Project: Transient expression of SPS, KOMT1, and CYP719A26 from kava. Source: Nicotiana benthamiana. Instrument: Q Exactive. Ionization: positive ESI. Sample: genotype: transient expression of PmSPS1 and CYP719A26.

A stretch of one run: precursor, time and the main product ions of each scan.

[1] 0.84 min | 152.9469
mz = [70.9797, 84.0112, 88.9901, 102.0218, 107.0007, 112.0061, 120.0322, 130.0166, 148.0270]
intensity = [20, 31, 24, 45, 12, 39, 7, 100, 10]

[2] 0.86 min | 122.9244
mz = [56.9650, 70.0125, 79.0178, 88.0231, 97.0284]
intensity = [51, 22, 100, 67, 4]

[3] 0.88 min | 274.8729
mz = [100.0392, 122.9243, 158.9922, 191.0403, 207.0142]
intensity = [5, 100, 5, 11, 85]

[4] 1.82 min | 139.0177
mz = [56.9650, 94.0650, 97.9913, 122.0680]
intensity = [100, 5, 7, 43]

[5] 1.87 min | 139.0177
mz = [56.9650, 94.0651, 97.9913, 115.9700, 122.0680]
intensity = [100, 5, 8, 5, 47]

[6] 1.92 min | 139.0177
mz = [56.9650, 97.9913, 122.0679]
intensity = [100, 6, 35]

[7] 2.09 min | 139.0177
mz = [56.9650, 94.0651, 97.9912, 122.0681]
intensity = [100, 6, 8, 26]

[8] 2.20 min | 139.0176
mz = [56.9650, 94.0651, 95.0489, 97.9914, 122.0680]
intensity = [100, 5, 6, 6, 36]

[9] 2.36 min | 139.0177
mz = [56.9650, 94.0650, 97.9911, 122.0680]
intensity = [100, 7, 9, 18]

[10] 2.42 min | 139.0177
mz = [56.9650, 97.9914, 122.0679]
intensity = [100, 9, 14]

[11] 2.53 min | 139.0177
mz = [56.9650, 94.0650, 97.9912, 122.0682]
intensity = [100, 4, 7, 15]

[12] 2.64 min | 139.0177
mz = [56.9650, 97.9912, 122.0677]
intensity = [100, 7, 13]

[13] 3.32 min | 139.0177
mz = [56.9650, 97.9914, 122.0680]
intensity = [100, 6, 11]

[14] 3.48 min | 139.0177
mz = [56.9650, 97.9913, 121.0282, 122.0679, 131.0488]
intensity = [100, 10, 41, 10, 13]

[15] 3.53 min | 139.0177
mz = [56.9650, 97.9913, 121.0283, 121.0470, 122.0679]
intensity = [100, 7, 33, 10, 8]

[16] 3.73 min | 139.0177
mz = [56.9650, 97.9911, 111.0438, 122.0679]
intensity = [100, 8, 16, 6]

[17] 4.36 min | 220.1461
mz = [72.0807, 73.0840, 131.0490, 132.0523, 203.1256]
intensity = [19, 8, 56, 100, 95]

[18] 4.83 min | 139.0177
mz = [56.9650, 97.9912, 122.0680]
intensity = [100, 9, 8]

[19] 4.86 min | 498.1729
mz = [285.1236, 313.1177, 336.1201, 420.1919, 480.2122, 498.1727]
intensity = [3, 55, 71, 4, 42, 100]

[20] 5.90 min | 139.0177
mz = [56.9650, 97.9912, 122.0684]
intensity = [100, 9, 9]

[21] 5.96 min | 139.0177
mz = [56.9650, 97.9912, 122.0681]
intensity = [100, 10, 13]

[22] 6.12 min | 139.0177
mz = [56.9650, 97.9912, 122.0682]
intensity = [100, 7, 13]

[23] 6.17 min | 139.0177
mz = [56.9650, 97.9910, 121.0398, 122.0681]
intensity = [100, 8, 4, 14]

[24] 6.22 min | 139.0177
mz = [56.9650, 97.9913, 122.0682]
intensity = [100, 9, 9]

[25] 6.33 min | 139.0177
mz = [56.9650, 97.9912, 121.0395, 122.0681]
intensity = [100, 8, 4, 13]

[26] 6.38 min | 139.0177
mz = [56.9650, 121.0391, 122.0678]
intensity = [100, 4, 17]

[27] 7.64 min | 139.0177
mz = [56.9650, 121.0396, 122.0679]
intensity = [100, 4, 16]

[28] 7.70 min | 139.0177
mz = [56.9650, 81.0698, 121.0396, 122.0684]
intensity = [100, 5, 9, 16]

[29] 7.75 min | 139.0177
mz = [56.9650, 121.0395, 122.0677]
intensity = [100, 8, 19]

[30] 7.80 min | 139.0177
mz = [56.9650, 97.9911, 121.0396, 122.0679]
intensity = [100, 11, 12, 15]

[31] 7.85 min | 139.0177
mz = [56.9650, 97.9914, 121.0396, 122.0677]
intensity = [100, 5, 9, 16]

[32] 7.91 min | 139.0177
mz = [56.9650, 97.9913, 98.0600, 121.0398, 122.0679]
intensity = [100, 5, 4, 13, 20]

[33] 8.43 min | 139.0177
mz = [56.9650, 121.0397, 122.0678]
intensity = [100, 15, 21]

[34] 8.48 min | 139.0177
mz = [56.9650, 97.9913, 121.0396, 122.0681]
intensity = [100, 10, 14, 23]

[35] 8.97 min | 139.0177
mz = [56.9650, 97.9913, 121.0398, 122.0679]
intensity = [100, 5, 15, 25]

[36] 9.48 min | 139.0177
mz = [56.9650, 83.0489, 93.0699, 97.9912, 98.0603, 121.0395, 122.0681]
intensity = [100, 5, 11, 10, 4, 22, 26]

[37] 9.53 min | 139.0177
mz = [56.9650, 94.0648, 97.9915, 121.0392, 122.0677]
intensity = [100, 5, 6, 15, 33]

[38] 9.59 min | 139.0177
mz = [56.9650, 94.0651, 98.0598, 121.0396, 122.0678]
intensity = [100, 4, 6, 23, 35]

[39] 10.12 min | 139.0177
mz = [56.9650, 97.9912, 98.0598, 121.0395, 122.0680]
intensity = [100, 5, 6, 29, 43]

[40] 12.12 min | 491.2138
mz = [62.9818, 124.9374, 156.9635, 212.9897, 459.1875, 491.2138]
intensity = [29, 9, 55, 7, 100, 59]

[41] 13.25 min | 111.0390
mz = [72.9370, 77.9985, 87.0039, 88.0041, 96.0093, 97.0093]
intensity = [7, 5, 100, 17, 7, 20]

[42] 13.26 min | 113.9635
mz = [58.0654, 69.0698, 71.0290, 80.0345, 81.9957, 91.0011, 100.0064]
intensity = [9, 5, 23, 5, 11, 100, 8]

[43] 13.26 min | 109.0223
mz = [74.9975, 77.0009, 86.0063, 95.0116, 98.0133]
intensity = [8, 6, 100, 18, 6]

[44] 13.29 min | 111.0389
mz = [72.9370, 87.0039, 88.0038, 96.0092, 97.0094, 99.0129]
intensity = [11, 100, 44, 23, 20, 17]

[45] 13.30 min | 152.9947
mz = [70.9417, 79.9964, 88.0041, 88.9523, 89.0019, 97.0095, 98.0072, 100.0142, 101.0111, 107.0122, 111.9683, 112.0178, 117.9593, 129.9789, 135.9699, 140.9753]
intensity = [16, 9, 16, 6, 100, 8, 55, 13, 10, 4, 33, 22, 14, 10, 9, 10]

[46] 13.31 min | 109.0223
mz = [70.9418, 74.9975, 77.0009, 86.0063, 95.0115]
intensity = [4, 4, 9, 100, 16]

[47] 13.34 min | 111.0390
mz = [72.9371, 77.9985, 87.0040, 88.0038, 96.0093, 97.0096]
intensity = [6, 6, 100, 34, 17, 18]

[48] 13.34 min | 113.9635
mz = [58.0653, 71.0291, 80.0343, 81.9956, 91.0011, 100.0064]
intensity = [13, 16, 5, 4, 100, 13]

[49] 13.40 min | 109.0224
mz = [74.9975, 77.0010, 86.0063, 95.0115]
intensity = [5, 13, 100, 13]

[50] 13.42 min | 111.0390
mz = [72.9370, 77.9984, 87.0039, 88.0039, 90.9475, 94.0266, 96.0092, 97.0090, 99.0134]
intensity = [5, 6, 100, 50, 4, 4, 17, 13, 5]

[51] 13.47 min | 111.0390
mz = [70.0654, 72.0589, 72.9368, 77.8915, 87.0040, 88.0037, 90.9478, 96.0092, 97.0095]
intensity = [5, 4, 6, 6, 100, 48, 7, 10, 32]

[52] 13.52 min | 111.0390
mz = [72.9370, 77.9988, 83.0601, 87.0040, 88.0039, 96.0097, 97.0094, 99.0136]
intensity = [5, 6, 5, 100, 39, 11, 40, 5]

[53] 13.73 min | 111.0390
mz = [56.9649, 60.0445, 72.9371, 77.9985, 82.0524, 83.0602, 87.0039, 88.0038, 90.9476, 96.0094, 97.0092]
intensity = [16, 5, 5, 12, 5, 10, 100, 58, 5, 13, 23]
